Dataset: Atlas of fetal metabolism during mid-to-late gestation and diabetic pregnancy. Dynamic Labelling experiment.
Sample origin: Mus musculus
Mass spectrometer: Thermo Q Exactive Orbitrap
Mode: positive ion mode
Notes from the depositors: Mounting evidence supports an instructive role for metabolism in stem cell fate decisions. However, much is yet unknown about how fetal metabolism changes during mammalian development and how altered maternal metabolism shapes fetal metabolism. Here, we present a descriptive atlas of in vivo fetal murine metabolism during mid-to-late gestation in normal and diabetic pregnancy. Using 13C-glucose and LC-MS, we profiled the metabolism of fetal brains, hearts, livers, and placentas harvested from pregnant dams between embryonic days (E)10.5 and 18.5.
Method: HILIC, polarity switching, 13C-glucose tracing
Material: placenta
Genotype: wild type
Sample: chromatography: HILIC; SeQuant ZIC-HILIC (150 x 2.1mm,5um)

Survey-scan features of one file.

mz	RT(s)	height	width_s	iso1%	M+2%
148.096	85	2.3e3	34	-	-
80.948	89	1.6e4	37	-	-
390.826	89	8.7e3	27	-	-
392.822	89	5.4e3	24	-	-
178.898	92	3.7e3	21	-	-
836.540	95	8.3e4	13	49	-
904.587	95	8.2e4	13	-	-
299.256	95	6.3e4	13	-	-
235.080	95	3.3e4	13	-	-
385.272	95	3.2e4	13	-	-
212.086	95	2.1e4	24	-	-
112.076	95	6.4e3	20	-	-
271.226	99	4.0e4	10	-	-
169.085	99	3.1e4	10	-	-
194.117	105	5.5e4	38	-	-
202.180	105	5.4e4	44	-	-
766.572	108	8.8e4	12	-	-
72.042	108	8.6e4	12	-	-
81.069	108	7.5e4	12	-	-
205.085	108	6.6e4	31	-	-
830.564	111	6.5e4	15	-	-
104.107	111	6.3e4	15	-	-
137.096	111	5.9e4	21	-	-
97.065	111	5.8e4	21	-	-
81.070	111	4.7e4	18	-	-
140.106	111	4.4e4	25	-	-
209.153	111	4.1e4	18	-	-
832.579	114	8.0e4	21	-	-
211.169	114	5.7e4	18	-	-
151.111	117	8.6e4	21	-	-
314.149	117	6.2e4	10	-	-
183.101	117	4.1e4	28	-	-
109.065	117	3.2e4	13	-	-
117.091	117	2.6e4	16	-	-
113.109	117	2.1e4	33	-	-
204.122	120	8.9e4	10	-	-
174.112	120	7.0e4	13	-	-
141.091	120	6.6e4	13	-	-
172.096	120	6.4e4	13	-	-
313.174	120	3.8e4	16	-	-
122.096	120	3.7e4	10	-	-
186.112	120	3.5e4	13	-	-
83.061	120	3.2e4	16	-	-
85.028	120	3.1e4	10	-	-
400.243	120	2.7e4	13	-	-
104.053	123	8.4e4	10	-	-
116.071	123	8.1e4	13	-	-
144.101	123	7.6e4	20	-	-
349.236	123	7.1e4	10	-	-
196.097	123	7.0e4	10	-	-
160.096	123	6.7e4	10	-	-
158.081	123	6.0e4	10	-	-
365.206	123	5.3e4	16	-	-
292.875	123	5.0e4	10	-	-
166.974	123	4.8e4	27	-	-
186.123	123	4.5e4	20	-	-
160.133	123	4.5e4	16	-	-
149.096	123	4.3e4	13	-	-
143.106	123	4.2e4	10	-	-
405.198	123	3.9e4	22	-	-
193.133	123	3.5e4	16	-	-
185.117	123	3.2e4	13	-	-
261.120	123	3.1e4	16	-	-
136.075	123	3.1e4	10	-	-
213.094	123	3.0e4	33	-	-
154.086	123	3.0e4	10	-	-
112.087	123	2.9e4	84	-	-
173.080	123	2.7e4	13	-	-
126.091	123	2.7e4	20	-	-
174.148	123	2.6e4	10	-	-
186.221	123	2.1e4	34	-	-
252.024	123	2.0e4	41	-	-
120.102	123	2.0e4	37	-	-
151.096	123	1.7e4	34	-	-
250.050	126	7.3e4	33	-	-
90.092	126	4.9e4	40	-	-
212.087	126	3.7e4	23	-	-
141.113	126	3.5e4	43	-	-
486.837	126	1.6e4	20	-	-
300.288	130	7.4e4	16	-	-
202.107	130	7.4e4	20	11	-
184.096	130	3.3e4	16	-	-
146.060	130	2.8e4	13	-	-
322.270	130	1.6e4	13	-	-
246.114	130	1.1e4	13	-	-
658.772	130	6.9e3	17	-	-
423.959	130	6.2e3	20	-	-
290.883	133	7.5e3	27	-	-
226.081	133	5.9e3	51	-	-
356.854	133	4.8e3	20	-	-
208.154	136	3.2e4	31	-	-
362.022	136	1.1e4	24	-	-
256.058	136	6.1e3	34	-	-
134.081	139	2.6e4	20	-	-
169.060	139	1.9e4	31	-	-
112.051	139	1.7e4	24	-	-
120.055	139	1.7e4	14	-	-
204.032	139	9.3e3	31	-	-
205.118	139	6.5e3	27	-	-
136.061	143	5.9e4	31	-	-
220.132	143	1.1e4	51	-	-
213.084	143	7.1e3	45	-	-
438.831	143	5.9e3	28	-	-
178.053	143	5.3e3	58	-	-
144.982	147	8.0e4	28	-	-
146.980	147	3.4e4	28	-	-
121.966	147	1.3e4	18	-	-
296.098	147	5.7e3	24	-	-
415.209	147	4.6e3	31	-	-
125.071	150	3.5e4	31	-	-
124.087	150	3.0e4	25	-	-
183.073	150	1.2e4	28	-	-
127.050	154	6.3e4	28	-	-
161.092	154	2.1e4	35	-	-
287.060	154	5.4e3	20	-	-
90.018	154	4.6e3	37	-	-
130.086	157	8.8e4	25	-	-
154.049	157	6.7e4	21	-	-
123.061	157	5.1e4	17	-	-
123.049	157	5.0e4	17	-	-
112.108	157	3.2e4	24	-	-
123.047	157	2.6e4	13	-	-
123.070	157	2.3e4	13	-	-
175.047	157	2.0e4	24	-	-
123.064	157	1.8e4	13	-	-
154.097	157	1.1e4	31	-	-
265.078	157	9.2e3	20	-	-
285.289	157	7.4e3	14	-	-
112.980	157	7.1e3	98	-	-
314.016	157	6.8e3	44	-	-
334.864	157	5.9e3	17	-	-
108.044	157	5.7e3	17	-	-
161.095	157	3.9e3	24	-	-
136.039	160	4.5e4	24	-	-
221.169	160	3.1e4	21	29	-
206.081	160	2.5e4	27	-	-
124.039	160	2.4e4	47	-	-
119.060	160	2.3e4	21	-	-
170.092	160	2.3e4	34	-	-
169.058	160	1.3e4	27	-	-
96.045	160	9.7e3	24	-	-
302.304	160	9.3e3	17	-	-
127.086	160	8.6e3	81	-	-
125.082	160	7.8e3	48	-	-
188.070	160	6.1e3	21	-	-
93.070	160	5.8e3	28	-	-
332.184	160	5.0e3	51	-	-
258.278	160	4.1e3	35	-	-
113.109	164	1.7e4	37	-	-
97.040	164	8.4e3	17	-	-
89.071	164	3.7e3	31	-	-
452.319	164	3.6e3	34	-	-
250.092	167	8.0e3	24	-	-
284.862	167	6.3e3	34	-	-
85.076	167	6.0e3	111	-	-
112.099	167	5.8e3	38	-	-
252.108	167	5.6e3	24	-	-
82.945	167	5.4e3	34	-	-
350.833	167	5.0e3	34	-	-
193.108	167	4.3e3	21	-	-
95.086	171	8.1e4	34	-	-
168.065	171	5.6e4	30	10	-
150.054	171	4.0e4	30	9	-
112.108	171	3.9e4	71	-	-
147.076	171	2.0e4	27	-	-
80.948	171	1.3e4	47	-	-
108.081	171	7.3e3	98	-	-
126.055	171	6.1e3	90	-	-
354.283	171	4.6e3	64	-	-
199.972	171	4.1e3	30	-	-
244.931	171	3.8e3	27	-	-
195.137	171	3.6e3	38	-	-
114.055	174	8.9e4	31	-	-
213.030	174	1.4e4	30	-	-
254.116	174	8.7e3	27	-	-
156.063	174	7.1e3	37	-	-
316.174	174	6.7e3	44	-	-
318.299	174	6.4e3	17	-	-
208.133	174	6.3e3	21	-	-
117.066	174	6.1e3	94	-	-
166.107	174	4.8e3	23	-	-
117.091	174	4.4e3	57	-	-
154.044	174	4.4e3	40	-	-
197.153	174	4.1e3	71	-	-
147.080	174	4.0e3	23	-	-
134.060	177	7.3e4	13	-	-
134.081	177	5.4e4	23	-	-
106.086	177	3.7e4	23	-	-
85.028	177	1.2e4	27	-	-
280.153	177	1.1e4	54	-	-
245.058	177	9.6e3	51	-	-
292.034	177	9.2e3	51	-	-
212.080	177	7.0e3	20	-	-
174.148	177	6.4e3	27	-	-
222.121	177	6.4e3	30	-	-
176.091	177	6.2e3	40	-	-
146.165	177	5.1e3	23	-	-
140.959	177	4.9e3	13	-	-
208.096	177	4.6e3	20	-	-
294.031	177	4.0e3	34	-	-
186.112	177	3.5e3	37	-	-
132.065	181	4.5e4	71	9	-
95.061	181	3.8e4	104	-	-
215.048	181	2.6e4	40	-	-
235.012	181	1.4e4	54	-	-
255.144	181	1.3e4	30	-	-
310.163	181	1.3e4	50	-	-
248.127	181	1.0e4	34	-	-
117.055	181	9.3e3	23	-	-
114.128	181	8.0e3	54	-	-
175.107	181	6.8e3	30	-	-
205.118	181	6.6e3	30	-	-
215.102	181	5.9e3	57	-	-
185.091	181	5.3e3	27	-	-
176.029	181	5.1e3	47	-	-
286.102	181	5.1e3	20	-	-
324.090	181	4.7e3	13	-	-
140.081	181	4.5e3	13	-	-
258.073	181	4.4e3	16	-	-
186.911	181	4.3e3	44	-	-
87.056	181	4.1e3	44	-	-
244.153	184	5.3e4	50	13	-
266.137	184	5.0e4	50	15	-
126.022	184	2.0e4	33	-	-
171.076	184	2.0e4	65	-	-
182.055	184	1.6e4	43	-	-
243.102	184	1.4e4	23	-	-
273.044	184	9.4e3	23	-	-
109.032	184	8.9e3	20	-	-
212.108	184	8.0e3	63	-	-
182.048	184	5.7e3	44	-	-
251.063	184	5.5e3	13	-	-
232.144	184	4.6e3	27	-	-
89.079	184	4.2e3	88	-	-
148.096	184	3.9e3	16	-	-
95.086	187	7.7e4	33	-	-
90.055	187	4.3e4	58	-	-
162.997	187	2.5e4	20	-	-
319.164	187	2.1e4	40	23	-
211.996	187	2.0e4	33	-	-
154.061	187	2.0e4	30	-	-
113.071	187	1.8e4	30	-	-
113.109	187	1.7e4	23	-	-
290.195	187	1.0e4	47	-	-
305.084	187	1.0e4	30	-	-
283.102	187	9.4e3	33	-	-
234.981	187	8.6e3	27	-	-
206.117	187	8.0e3	34	-	-
168.032	187	7.8e3	33	-	-
180.087	187	7.1e3	27	-	-
156.948	187	6.7e3	30	-	-
346.221	187	6.7e3	71	-	-
200.091	187	6.0e3	74	-	-
251.988	187	5.6e3	20	-	-
334.111	187	5.2e3	33	-	-
377.144	187	5.2e3	16	-	-
152.070	187	4.7e3	50	-	-
308.084	187	4.2e3	20	-	-
135.080	187	3.7e3	50	-	-
103.054	190	6.1e4	13	-	-
239.102	190	2.7e4	27	-	-
288.179	190	1.4e4	44	-	-
245.094	190	6.9e3	30	-	-
214.143	190	6.2e3	47	-	-
253.092	190	6.1e3	20	-	-
218.058	190	4.3e3	40	-	-
160.133	194	4.8e4	43	-	-
113.034	194	3.9e4	30	-	-
214.064	194	9.3e3	57	-	-
312.128	194	8.9e3	30	-	-
156.998	197	1.7e4	17	-	-
290.084	197	5.3e3	23	-	-
238.070	197	4.8e3	20	-	-
227.200	197	4.2e3	43	-	-
227.028	197	3.8e3	17	-	-
119.068	197	3.7e3	30	-	-
255.231	197	3.3e3	24	-	-
120.076	201	1.6e4	23	-	-
192.086	201	1.4e4	40	-	-
316.013	201	1.4e4	47	-	-
356.005	201	1.3e4	27	-	-
421.976	201	1.0e4	37	-	-
232.141	201	7.5e3	34	-	-
166.092	201	7.3e3	27	-	-
372.076	201	7.3e3	30	-	-
406.201	201	5.9e3	97	-	-
144.080	201	5.6e3	24	-	-
256.058	201	4.8e3	43	-	-
128.143	201	4.3e3	50	-	-
127.123	201	3.3e3	24	-	-
120.065	204	2.4e4	78	-	-
269.100	204	1.8e4	30	-	-
231.083	204	1.5e4	30	-	-
180.032	204	1.3e4	27	-	-
156.065	204	7.3e3	44	-	-
479.190	204	6.9e3	27	-	-
135.002	204	6.2e3	27	-	-
72.045	204	5.5e3	71	-	-
461.969	204	5.2e3	27	-	-
234.088	204	4.9e3	44	-	-
196.080	204	4.4e3	27	-	-
280.089	204	4.3e3	17	-	-
260.148	204	4.2e3	37	-	-
318.898	204	4.1e3	30	-	-
251.045	204	3.9e3	20	-	-
223.033	204	3.3e3	20	-	-
256.117	207	5.2e4	50	12	-
85.028	207	1.2e4	47	-	-
335.156	207	5.3e3	87	-	-
224.073	207	4.4e3	27	-	-
294.153	207	3.8e3	27	-	-
130.957	207	2.9e3	24	-	-
112.117	211	3.5e4	13	-	-
112.118	211	1.5e4	40	-	-
98.984	211	9.3e3	57	-	-
275.167	211	8.5e3	53	-	-
446.844	211	6.1e3	40	-	-
678.288	211	5.1e3	30	-	-
252.053	211	3.4e3	13	-	-
130.050	214	8.7e4	16	-	-
126.066	214	3.2e4	36	-	-
328.095	214	1.4e4	20	-	-
257.112	214	9.7e3	27	-	-
275.109	214	7.3e3	33	-	-
127.015	214	6.2e3	50	-	-
317.996	214	5.5e3	40	-	-
232.117	214	4.0e3	34	-	-
81.045	214	3.6e3	23	-	-
139.050	217	3.9e4	26	-	-
139.042	217	1.1e4	23	-	-
201.052	217	8.9e3	60	-	-
250.891	217	8.7e3	47	-	-
258.107	217	7.1e3	24	-	-
290.883	217	6.5e3	50	-	-
283.174	217	4.3e3	34	-	-
195.112	217	4.2e3	27	-	-
192.101	221	1.2e4	40	-	-
137.058	221	1.1e4	17	-	-
162.021	221	1.1e4	27	-	-
226.068	221	8.4e3	30	-	-
164.037	221	8.3e3	30	-	-
302.158	221	6.0e3	43	-	-
191.164	221	5.4e3	84	-	-
232.128	221	5.4e3	57	-	-
420.317	221	5.1e3	63	-	-
95.086	224	8.1e4	13	-	-
274.164	224	5.8e4	60	-	-
319.139	224	4.3e4	30	13	-
150.112	224	4.1e4	13	-	-
179.048	224	1.7e4	17	-	-
76.040	224	1.3e4	36	-	-
362.084	224	1.2e4	20	-	-
330.058	224	9.1e3	17	-	-
118.050	224	8.9e3	33	-	-
121.028	224	8.5e3	20	-	-
244.932	224	5.4e3	30	-	-
462.144	224	4.3e3	20	-	-
89.071	224	3.9e3	30	-	-
112.108	227	4.3e4	44	-	-
228.097	227	4.1e4	30	-	-
136.048	227	3.3e4	27	-	-
197.980	227	2.8e4	16	-	-
115.063	227	2.6e4	27	-	-
158.081	227	2.6e4	30	-	-
74.060	227	2.5e4	17	-	-
206.102	227	2.3e4	43	-	-
275.074	227	1.6e4	47	-	-
310.138	227	1.6e4	30	-	-
171.062	227	1.2e4	16	-	-
202.070	227	9.6e3	30	-	-
186.075	227	8.2e3	40	-	-
140.959	227	6.4e3	43	-	-
157.060	227	6.0e3	30	-	-
132.102	231	8.1e4	10	-	-
226.081	231	7.6e4	26	13	9
161.092	231	5.4e4	13	-	-
159.114	231	5.2e4	33	-	-
209.068	231	5.1e4	23	-	-
250.042	231	4.8e4	10	-	-
248.063	231	4.6e4	26	-	-
146.117	231	4.0e4	40	-	-
284.293	231	3.1e4	13	-	-
241.078	231	2.6e4	43	-	-
154.086	231	2.4e4	26	-	-
126.091	231	2.2e4	13	-	-
215.076	231	2.0e4	20	-	-
215.094	231	2.0e4	16	-	-
121.065	231	1.9e4	10	-	-
195.087	231	1.4e4	33	-	-
253.128	231	1.2e4	17	-	-
130.053	231	1.2e4	20	-	-
170.092	231	1.1e4	16	-	-
156.076	231	1.1e4	94	-	-
81.017	231	1.0e4	30	-	-
188.054	231	1.0e4	20	-	-
417.196	231	1.0e4	20	-	-
222.106	231	8.6e3	23	-	-
152.056	231	8.3e3	26	-	-
218.121	231	7.8e3	17	-	-
100.039	231	7.5e3	70	-	-
